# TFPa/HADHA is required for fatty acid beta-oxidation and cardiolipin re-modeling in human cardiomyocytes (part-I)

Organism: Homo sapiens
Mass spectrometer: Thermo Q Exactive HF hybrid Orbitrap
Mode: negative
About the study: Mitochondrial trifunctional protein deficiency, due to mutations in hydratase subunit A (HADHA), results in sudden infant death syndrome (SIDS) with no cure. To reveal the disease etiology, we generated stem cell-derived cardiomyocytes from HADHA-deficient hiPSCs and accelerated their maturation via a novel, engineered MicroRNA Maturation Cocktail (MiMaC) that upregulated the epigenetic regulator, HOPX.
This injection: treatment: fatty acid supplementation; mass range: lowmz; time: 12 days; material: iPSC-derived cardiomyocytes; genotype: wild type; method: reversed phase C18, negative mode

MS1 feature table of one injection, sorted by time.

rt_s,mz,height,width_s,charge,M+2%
394,703.5524,4.2e5,6,-,-
394,223.0279,2.7e5,4,-,-
394,294.1794,1.3e5,11,-,-
395,239.0594,9.9e5,4,-,-
395,927.6785,1.6e5,5,-,-
395,212.1292,8.0e5,6,1,-
395,849.6484,2.6e5,6,1,-
395,940.6822,1.9e5,6,-,-
395,114.9350,1.9e5,7,-,-
396,332.2702,1.3e5,3,-,-
396,215.8954,1.2e5,3,-,-
397,685.5420,8.8e5,5,1,6
397,671.5265,5.1e5,5,1,-
397,769.6241,4.9e5,4,1,-
397,874.6587,3.3e5,9,1,-
397,288.0307,2.8e5,30,-,-
397,821.6327,2.6e5,6,1,45
397,833.6677,2.2e5,6,1,-
397,860.6402,1.8e5,6,1,-
397,913.6642,1.8e5,6,1,-
397,771.6384,1.7e5,5,-,-
397,577.5677,1.5e5,2,-,-
397,383.1746,1.4e5,7,-,-
397,146.0349,1.3e5,15,-,-
397,434.3384,1.4e5,3,-,-
397,465.3266,1.2e5,3,-,-
397,738.5540,2.1e5,3,-,-
397,715.5527,1.8e5,4,1,-
398,132.3655,3.0e5,4,-,-
398,119.0238,2.5e5,8,-,-
398,132.3687,1.6e5,4,-,-
398,115.0752,1.6e5,5,-,-
398,577.4151,1.6e5,17,-,-
398,158.9382,1.3e5,3,-,-
398,132.6165,1.2e5,4,-,-
398,212.0192,8.0e5,9,-,-
398,565.4396,2.7e5,4,1,34
398,882.6608,1.4e5,5,-,-
399,211.2279,2.4e5,4,-,-
399,212.9273,2.4e5,4,-,-
399,208.3501,1.4e5,12,-,-
399,212.0966,1.4e5,3,-,-
400,212.1328,7.8e5,7,-,-
400,716.5973,2.5e5,5,1,-
400,743.6145,1.8e5,5,-,-
400,220.0197,1.7e5,25,-,-
400,740.6423,1.2e5,4,1,-
400,690.5818,1.2e5,3,-,-
401,122.0346,2.2e5,2,-,-
401,166.0321,1.5e5,36,-,-
401,481.3309,1.4e5,6,-,-
401,121.0395,2.5e5,41,-,-
402,215.8994,1.6e5,30,-,-
402,116.9272,7.5e5,3,-,-
402,613.5055,5.8e5,5,1,11
402,603.4768,3.9e5,4,1,-
403,115.9195,9.4e5,5,-,-
403,119.9457,2.5e5,5,-,-
403,122.0348,2.1e5,18,-,-
403,130.0399,3.7e5,7,-,-
403,143.9904,1.3e5,8,-,-
404,119.9458,2.7e5,5,-,-
404,577.5680,2.6e5,5,1,-
404,160.9729,2.1e5,9,-,-
404,142.0400,2.0e5,31,-,-
404,655.5425,4.0e5,4,1,-
404,746.5720,1.5e5,4,-,-
404,276.9916,1.3e5,7,-,-
404,116.9713,1.3e5,7,-,-
404,707.5302,1.2e5,4,-,-
404,854.5903,1.1e5,3,-,-
405,105.0446,1.2e5,8,-,-
405,212.1315,7.7e5,8,1,4
405,629.4924,5.0e5,5,1,42
405,212.1002,1.5e5,8,-,-
405,345.1373,1.4e5,5,-,-
405,420.3229,1.2e5,8,-,-
406,706.5273,3.9e5,4,-,-
406,144.0557,3.0e5,163,-,-
406,303.2330,2.0e5,8,-,-
406,507.3752,1.8e5,12,-,-
406,285.2224,1.7e5,4,-,-
406,729.5682,1.7e5,5,1,-
406,212.0160,7.6e5,2,-,-
406,114.9351,2.2e5,22,-,-
406,859.6922,2.0e5,5,1,-
406,211.2266,1.6e5,11,-,-
406,212.0522,1.4e5,10,-,-
407,159.0665,2.3e5,102,-,-
407,873.7085,4.6e5,5,1,-
407,139.0059,4.4e5,8,-,-
407,610.5791,4.2e5,4,1,-
407,596.5630,4.0e5,4,1,-
407,774.5940,1.7e5,5,-,-
407,134.8935,1.7e5,4,-,-
407,848.5799,1.6e5,4,-,-
407,838.5540,1.5e5,6,1,-
407,586.5346,1.2e5,2,-,-
407,255.0727,1.2e5,4,-,-
408,854.6742,3.3e5,5,1,-
408,117.0446,1.4e5,23,-,-
409,844.6448,9.6e5,4,-,-
409,868.6899,8.6e5,4,1,18
409,871.6613,5.6e5,4,1,-
409,798.6032,5.0e5,5,1,-
409,862.5961,3.5e5,5,1,-
409,806.6076,3.2e5,5,1,-
409,847.6919,2.0e5,4,1,-
409,968.6525,1.5e5,5,1,-
409,212.0503,1.4e5,12,-,-
409,379.2693,1.3e5,3,-,-
409,942.6361,1.2e5,3,-,-
409,845.6477,8.8e5,4,1,20
409,665.5374,7.6e5,4,1,14
409,818.6297,6.0e5,4,1,47
409,752.5515,5.6e5,4,1,26
409,630.5419,4.7e5,4,-,-
409,678.6056,4.1e5,4,-,-
409,664.5894,3.1e5,4,1,-
409,655.5087,2.3e5,5,1,-
409,592.5679,1.9e5,4,1,-
409,808.6690,1.6e5,4,1,-
410,842.6738,6.2e5,4,1,-
410,158.9381,1.6e5,8,-,-
410,311.1689,1.6e5,6,-,-
410,828.6590,2.2e5,4,1,-
410,395.2658,1.4e5,10,-,-
411,629.5483,5.5e5,4,-,-
411,822.6034,2.6e5,5,1,-
411,631.5454,2.0e5,4,-,-
411,116.9196,1.8e5,25,-,-
411,508.3499,1.8e5,15,-,-
412,212.9274,1.6e5,11,-,-
412,622.5788,7.5e5,4,1,-
412,612.5497,2.7e5,4,-,-
412,134.0349,2.3e5,150,-,-
412,208.3496,1.3e5,8,-,-
413,636.5945,7.0e5,4,1,12
413,212.0156,6.8e5,6,-,-
413,212.1283,6.0e5,5,-,-
413,146.0236,1.5e5,7,-,-
414,644.5991,3.1e5,4,1,-
414,804.5830,8.8e5,5,1,20
414,527.4473,4.2e5,5,1,-
414,212.0557,3.0e5,8,-,-
414,116.9712,2.1e5,4,-,-
414,705.5686,1.8e5,5,1,-
414,691.5536,1.3e5,2,-,-
414,212.0651,9.2e5,105,-,-
414,859.6936,2.8e5,5,1,-
415,109.0395,3.3e5,60,-,-
416,143.0352,1.4e5,2,-,-
416,115.9195,9.7e5,4,-,-
416,678.6049,6.2e5,4,1,15
416,654.5600,6.1e5,4,-,-
416,783.6120,1.6e5,4,-,-
416,657.5615,1.2e5,3,-,-
417,146.9649,8.8e5,6,-,-
417,664.5891,4.1e5,4,1,-
417,778.5668,2.1e5,4,1,-
417,212.0590,4.0e5,16,-,-
417,212.9249,1.6e5,4,-,-
417,211.2295,1.5e5,5,-,-
417,121.9429,1.4e5,10,-,-
418,212.1305,8.0e5,5,-,-
418,212.0213,5.3e5,4,-,-
418,142.0192,2.9e5,38,-,-
418,116.0242,2.4e5,72,-,-
419,130.0399,3.6e5,17,1,-
419,394.2631,6.0e5,27,-,-
419,368.2473,3.1e5,14,-,-
419,208.3516,1.5e5,44,-,-
419,370.2440,1.4e5,6,-,-
420,212.1335,6.2e5,2,-,-
420,243.9531,2.0e5,7,-,-
420,212.9271,1.4e5,3,-,-
421,116.9273,9.2e5,20,-,-
421,119.9458,3.8e5,12,-,-
421,119.0239,2.3e5,31,-,-
421,114.9350,2.1e5,6,-,-
421,122.0348,2.0e5,14,-,-
421,339.2000,1.2e5,3,-,-
421,291.0074,1.2e5,4,-,-
421,139.0059,3.6e5,10,-,-
421,136.0505,1.3e5,5,-,-
422,1194.8096,1.2e5,3,1,-
422,687.5577,4.9e5,4,1,-
422,673.5420,2.2e5,4,-,-
422,691.5529,2.1e5,4,-,-
423,212.1300,8.2e5,5,1,-
423,120.0555,3.8e5,10,-,-
423,313.0786,2.6e5,4,-,-
424,705.5700,5.4e5,5,1,-
424,239.0594,4.2e5,3,-,-
424,749.5731,3.6e5,6,1,-
424,162.9011,3.0e5,4,-,-
424,159.3972,3.0e5,4,-,-
424,165.0400,2.7e5,3,-,-
424,676.5990,2.7e5,5,-,-
424,730.5771,2.2e5,6,-,-
424,758.5999,2.1e5,4,-,-
424,677.5998,1.9e5,5,-,-
424,159.4014,1.8e5,3,-,-
424,162.9055,1.8e5,4,-,-
424,675.6163,1.6e5,3,-,-
424,156.8902,1.4e5,4,-,-
424,159.6483,1.3e5,3,-,-
424,163.6449,1.3e5,6,-,-
424,163.1522,1.2e5,3,-,-
425,211.2301,1.5e5,2,-,-
425,709.5203,2.6e5,6,1,-
425,143.9904,1.5e5,7,-,-
425,212.9282,1.4e5,5,-,-
425,650.5677,1.1e5,4,-,-
426,276.9918,1.8e5,8,-,-
426,838.5961,1.7e5,3,1,-
426,692.5951,1.4e5,2,-,-
426,212.0209,6.2e5,3,-,-
426,212.1337,6.1e5,3,-,-
426,731.5835,2.1e5,4,-,-
426,710.6317,2.0e5,4,1,-
426,117.9275,1.2e5,6,-,-
427,724.6476,3.3e5,5,1,-
427,211.2271,1.8e5,6,-,-
427,832.6242,1.2e5,3,-,-
427,114.9351,1.9e5,11,-,-
427,209.0040,1.2e5,5,2,-
428,700.6028,4.2e5,4,1,40
428,824.6125,2.0e5,3,1,-
428,782.6080,4.1e5,10,-,-
428,727.6221,2.7e5,4,1,-
428,262.9765,1.2e5,2,-,-
429,160.9729,1.9e5,6,-,-
429,139.0059,3.2e5,2,-,-
429,116.9713,2.3e5,14,-,-
429,243.9531,1.6e5,4,-,-
430,146.9649,9.8e5,5,-,-
430,212.9252,1.7e5,10,-,-
430,508.3499,1.5e5,19,-,-
430,121.9429,1.2e5,5,-,-
430,130.0399,3.7e5,10,-,-
430,481.3309,1.8e5,20,-,-
430,900.7279,1.4e5,4,-,-
430,885.7085,1.2e5,4,1,-
431,212.0165,8.1e5,15,-,-
431,211.2304,1.2e5,4,-,-
432,105.0446,1.2e5,3,-,-
432,783.6117,2.1e5,9,1,-
432,899.7240,1.8e5,5,-,-
432,226.0904,1.2e5,12,-,-
433,117.0446,1.4e5,10,-,-
433,171.0666,1.4e5,17,-,-
433,416.2840,1.3e5,5,-,-
433,111.0188,1.3e5,14,-,-
433,687.5576,4.6e5,5,1,10
433,331.2676,4.0e5,13,1,-
433,298.1301,2.3e5,4,-,-
433,927.6803,1.4e5,5,-,-
433,931.6673,1.2e5,5,-,-
433,619.4621,1.2e5,9,-,-
433,403.3068,1.1e5,7,-,-
434,849.6642,4.9e5,5,1,40
434,941.6953,4.4e5,5,1,-
434,955.7114,3.5e5,5,1,-
434,731.5845,3.4e5,5,1,21
434,876.6786,3.0e5,5,-,-
434,673.5418,2.8e5,4,1,-
434,450.3152,2.7e5,8,-,-
434,799.6695,2.4e5,5,1,-
434,717.5690,2.3e5,4,1,-
434,302.0887,2.2e5,10,-,-
434,507.3748,1.6e5,7,-,-
434,434.3385,1.6e5,5,-,-
434,383.1746,1.4e5,6,-,-
434,303.2331,1.4e5,6,-,-
434,329.1914,1.3e5,6,-,-
434,359.1536,1.2e5,5,-,-
434,819.6413,1.2e5,5,1,-
434,118.0399,4.7e5,54,-,-
434,316.1041,2.8e5,8,-,-
434,286.1116,2.0e5,9,-,-
434,497.4578,1.6e5,4,-,-
434,345.1374,1.3e5,3,-,-
434,155.0704,1.2e5,5,-,-
434,115.0753,1.2e5,11,-,-
435,705.5704,2.7e5,4,1,-
435,691.5540,1.8e5,4,1,-
435,637.5422,1.4e5,4,1,-
435,877.6854,1.2e5,4,-,-
435,1009.7493,1.2e5,4,1,-
436,272.0962,1.4e5,10,-,-
436,133.0396,1.3e5,11,-,-
436,212.0590,3.9e5,83,-,-
437,212.9278,2.0e5,3,-,-
437,211.2264,2.0e5,2,-,-
437,212.1339,6.1e5,6,-,-
438,215.8986,1.5e5,13,-,-
438,211.2296,1.7e5,11,-,-
439,116.9273,8.6e5,7,-,-
439,394.2631,6.1e5,20,1,-
439,808.6240,2.4e5,4,1,-
439,243.9531,2.1e5,8,-,-
439,116.9196,1.4e5,5,-,-
439,718.6131,1.2e5,3,-,-
441,368.2474,3.8e5,21,-,-
441,212.1300,8.3e5,16,1,-
441,212.0148,5.3e5,4,-,-
442,655.5528,7.9e5,4,1,11
442,641.5374,2.3e5,4,1,-
442,159.9747,8.8e5,26,1,-
442,101.9325,7.5e5,14,-,-
442,369.2409,6.7e5,20,1,-
442,119.9458,4.2e5,9,-,-
442,631.5082,1.8e5,4,1,-
442,282.2521,1.5e5,8,-,-
442,117.9275,1.4e5,12,-,-
443,668.5953,1.6e5,4,-,-
443,121.9429,1.5e5,10,-,-
443,212.0520,1.2e5,12,-,-
444,212.0206,6.1e5,4,-,-
444,220.0197,2.1e5,13,-,-
444,651.6051,1.7e5,5,1,-
444,657.5241,2.1e5,4,1,20
444,211.2265,1.8e5,7,-,-
444,212.9252,1.7e5,4,-,-
444,705.5538,1.2e5,6,-,-
445,826.6343,1.5e5,4,1,-
445,215.8960,1.4e5,10,-,-
445,344.9791,1.3e5,4,-,-
445,667.5531,3.9e5,5,1,-
445,130.0399,3.7e5,29,-,-
445,665.6211,1.4e5,5,-,-
446,800.6196,3.0e5,4,-,-
446,707.5837,2.0e5,7,1,-
446,875.7238,1.1e5,3,-,-
446,359.1536,1.1e5,6,-,-
446,284.9906,1.5e5,14,-,-
446,638.6105,1.3e5,2,1,-
447,291.0074,1.7e5,4,-,-
447,801.6229,1.6e5,4,-,-
447,624.5942,1.2e5,3,-,-
447,139.0059,3.7e5,2,-,-
447,857.6933,1.4e5,4,-,-
447,804.6042,1.3e5,3,-,-
448,646.6138,1.0e6,5,1,11
448,871.7086,3.7e5,4,1,-
448,846.6609,3.4e5,5,-,-
448,731.6318,1.8e5,4,1,-
448,176.6591,1.6e5,4,-,-
448,358.9950,1.3e5,9,-,-
448,173.1553,1.2e5,4,-,-
448,369.1588,1.2e5,5,-,-
448,157.0510,1.9e5,77,-,-
449,212.1339,7.1e5,3,-,-
449,212.0208,6.3e5,4,-,-
450,780.5832,8.0e5,5,-,-
450,870.7054,5.3e5,4,-,-
450,856.6891,2.7e5,5,-,-
450,239.0594,2.6e5,4,-,-
450,165.0400,2.5e5,4,-,-
450,212.0557,2.1e5,8,-,-
450,313.0786,1.8e5,3,-,-
450,847.6642,1.5e5,5,1,-
450,819.6400,1.2e5,5,-,-
450,781.5858,6.6e5,5,1,-
450,620.5987,4.9e5,4,1,-
450,212.9259,2.2e5,5,-,-
450,577.4150,1.6e5,8,-,-
451,208.3503,1.6e5,13,-,-
451,139.0059,2.7e5,3,-,-
452,664.6260,8.4e5,4,1,9
452,650.6103,6.9e5,4,1,-
452,764.5871,1.8e5,4,-,-
452,790.6034,1.2e5,4,1,-
452,640.5813,3.4e5,4,1,33
452,212.1001,1.2e5,4,-,-
453,139.0059,2.8e5,5,-,-
454,212.1339,6.3e5,5,-,-
454,212.0967,1.5e5,24,-,-
455,116.9713,2.9e5,48,-,-
455,116.9273,8.4e5,5,-,-
455,211.2272,1.6e5,6,-,-
456,212.0176,7.9e5,18,-,-
457,465.4678,6.8e5,5,1,-
457,212.1280,6.0e5,6,-,-
458,116.9273,9.2e5,3,-,-
459,212.0524,1.2e5,8,-,-
460,784.6243,2.2e5,6,1,-
460,143.9904,2.2e5,47,-,-
460,711.6267,2.1e5,4,1,-
460,116.9197,2.0e5,37,-,-
461,106.0398,4.9e5,186,-,-
461,684.6096,2.1e5,4,-,-
461,102.9307,2.0e5,13,-,-
461,685.6116,1.5e5,4,-,-
461,212.9254,1.9e5,4,-,-
462,708.6524,3.1e5,4,1,-
462,212.0557,2.5e5,11,-,-
462,212.0156,6.7e5,8,-,-
462,212.1357,1.7e5,3,-,-
